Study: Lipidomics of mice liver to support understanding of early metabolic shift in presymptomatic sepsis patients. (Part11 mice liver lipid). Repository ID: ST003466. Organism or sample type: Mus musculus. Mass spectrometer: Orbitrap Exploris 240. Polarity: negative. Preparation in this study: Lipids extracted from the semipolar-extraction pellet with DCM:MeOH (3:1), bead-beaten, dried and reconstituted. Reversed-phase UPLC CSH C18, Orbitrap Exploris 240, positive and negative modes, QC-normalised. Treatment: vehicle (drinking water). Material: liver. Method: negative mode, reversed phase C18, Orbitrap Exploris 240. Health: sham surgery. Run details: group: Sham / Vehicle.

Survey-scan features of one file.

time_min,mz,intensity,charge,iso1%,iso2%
15.42,239.060,8.3e5,-,-,-
15.42,313.078,5.8e5,1,23,13
15.42,224.027,3.6e5,1,9,-
15.42,297.047,3.4e5,-,-,-
15.42,225.025,2.7e5,-,-,-
15.44,1449.980,7.1e5,1,92,48
15.44,1471.962,2.2e5,1,91,54
15.57,239.060,5.3e5,-,-,-
15.57,313.078,3.5e5,1,21,20
15.57,297.047,2.2e5,-,-,-
15.57,224.027,1.8e5,-,-,-
15.57,225.025,1.7e5,-,-,-
15.72,297.047,1.5e5,-,-,-
15.73,223.028,8.8e5,-,-,-
15.86,223.028,5.9e5,-,-,-
16.40,299.002,2.4e5,-,-,-
16.41,493.242,2.4e5,1,35,7
18.79,377.273,1.8e5,-,-,-
18.98,311.169,2.8e5,-,-,-
19.21,491.359,1.6e5,-,-,-
19.60,231.932,2.6e5,-,-,-
19.93,394.890,1.7e5,-,-,-
20.11,595.859,1.6e5,-,-,-
20.18,323.909,1.8e5,-,-,-
20.40,401.925,2.5e5,-,-,-
20.42,663.846,1.5e5,-,-,-
20.58,308.916,2.1e5,-,-,-
20.76,240.929,1.7e5,-,-,-
20.77,333.938,3.3e5,-,-,-
20.79,568.840,1.7e5,1,14,-
20.82,296.890,1.9e5,-,-,-
20.83,537.901,2.2e5,-,-,-
20.90,527.872,1.5e5,-,-,-
20.91,299.919,1.6e5,-,-,-
20.91,376.903,1.5e5,-,-,-
20.94,394.890,1.7e5,-,-,-
20.95,306.919,6.0e5,-,-,-
20.96,500.853,1.5e5,-,-,-
20.96,704.814,1.5e5,-,-,-
20.97,238.932,4.8e5,-,-,-
20.97,442.894,4.7e5,-,-,-
20.97,367.906,3.2e5,1,23,-
20.97,435.894,2.3e5,1,24,-
20.97,636.827,2.1e5,-,-,-
20.97,444.891,1.7e5,-,-,-
20.98,510.881,5.4e5,-,-,-
20.98,714.843,5.2e5,-,-,-
20.98,374.906,4.5e5,-,-,-
20.98,469.913,2.8e5,-,-,-
20.98,265.951,2.6e5,-,-,-
20.98,605.888,2.6e5,-,-,-
20.98,673.875,1.9e5,-,-,-
20.98,716.841,1.7e5,-,-,-
20.98,512.878,1.6e5,-,-,-
20.99,578.869,6.6e5,1,8,34
20.99,646.856,5.2e5,1,11,41
20.99,594.842,1.8e5,-,-,-
21.00,782.830,4.4e5,1,23,35
21.00,850.818,2.7e5,-,-,-
21.00,918.806,2.4e5,1,44,41
21.00,503.881,2.1e5,-,-,-
21.00,741.861,1.7e5,-,-,-
21.01,235.926,4.9e5,-,-,-
21.01,371.901,2.7e5,-,-,-
21.01,986.791,2.7e5,-,-,-
21.01,439.888,2.5e5,-,-,-
21.01,507.876,2.2e5,-,-,-
21.01,1064.811,2.0e5,-,-,-
21.01,852.820,2.0e5,-,-,-
21.01,711.838,1.8e5,-,-,-
21.01,847.811,1.8e5,1,65,-
21.01,779.824,1.6e5,-,-,-
21.01,643.850,1.5e5,-,-,-
21.02,362.941,1.5e6,1,20,14
21.02,724.872,1.2e6,1,13,6
21.02,792.860,8.7e5,1,16,7
21.02,294.953,8.5e5,1,20,15
21.02,860.847,7.0e5,-,-,-
21.02,604.871,6.6e5,-,-,-
21.02,740.846,6.3e5,-,-,-
21.02,566.903,5.7e5,1,26,19
21.02,718.854,5.6e5,1,20,-
21.02,634.890,5.3e5,1,30,24
21.02,702.878,4.8e5,1,30,19
21.02,876.821,4.1e5,1,37,-
21.02,498.915,4.0e5,1,20,17
21.02,928.835,3.7e5,-,-,-
21.02,770.865,3.5e5,1,29,17
21.02,838.853,3.1e5,1,28,-
21.02,996.822,2.9e5,-,-,-
21.02,1012.795,2.9e5,-,-,-
21.02,802.815,2.2e5,1,36,39
21.02,906.841,2.0e5,1,30,-
21.02,400.909,1.9e5,-,-,-
21.02,332.922,1.9e5,-,-,-
21.02,1080.784,1.9e5,-,-,-
21.02,756.821,1.8e5,1,61,-
21.02,203.074,1.7e5,-,-,-
21.02,620.846,1.7e5,-,-,-
21.02,228.963,1.6e5,-,-,-
21.02,912.789,1.6e5,1,55,-
21.02,201.071,1.5e5,-,-,-
21.02,844.802,1.5e5,1,29,-
21.03,202.079,1.3e6,1,14,-
21.03,226.966,9.7e5,-,-,-
21.03,672.859,6.3e5,-,-,-
21.03,536.884,5.7e5,-,-,-
21.03,650.867,5.5e5,1,22,-
21.03,808.834,5.4e5,1,29,-
21.03,430.928,5.3e5,1,17,15
21.03,446.905,5.1e5,-,-,-
21.03,468.896,4.3e5,-,-,-
21.03,203.087,3.5e5,-,-,-
21.03,944.809,2.9e5,1,45,-
21.03,343.995,2.6e5,-,-,-
21.03,734.829,2.5e5,-,-,-
21.03,990.804,2.4e5,-,-,-
21.03,798.810,2.2e5,-,-,-
21.03,934.785,2.2e5,1,31,-
21.03,730.822,2.2e5,-,-,-
21.03,688.834,2.0e5,-,-,-
21.03,666.841,1.9e5,-,-,-
21.03,1058.792,1.7e5,-,-,-
21.03,776.817,1.7e5,-,-,-
21.03,870.803,1.7e5,1,64,-
21.04,786.841,5.0e5,1,22,-
21.04,854.829,3.9e5,-,-,-
21.04,922.817,2.9e5,1,42,-
21.04,866.796,2.1e5,-,-,-
21.04,1002.774,1.6e5,-,-,-
21.05,378.918,6.4e5,-,-,-
21.05,582.880,5.9e5,1,12,-
21.05,310.931,3.7e5,-,-,-
21.05,458.880,2.9e5,-,-,-
21.05,882.774,1.9e5,-,-,-
21.05,1070.759,1.8e5,1,50,-
21.05,598.854,1.8e5,-,-,-
21.05,860.785,1.6e5,-,-,-
21.07,514.893,5.7e5,1,15,-
21.07,662.836,2.8e5,-,-,-
21.07,526.868,2.5e5,-,-,-
21.07,390.892,2.0e5,-,-,-
21.07,792.796,1.7e5,-,-,-
21.07,950.763,1.5e5,-,-,-
21.08,322.904,3.0e5,-,-,-
21.08,594.854,2.3e5,-,-,-
21.08,656.825,1.6e5,-,-,-
21.09,254.917,3.3e5,-,-,-
21.11,520.849,1.5e5,-,-,-
21.12,249.978,3.8e5,-,-,-
21.22,249.978,4.0e5,-,-,-
21.22,352.853,2.3e5,-,-,-
21.22,225.897,2.1e5,-,-,-
21.22,239.949,1.9e5,-,-,-
21.30,272.959,1.6e5,1,29,-
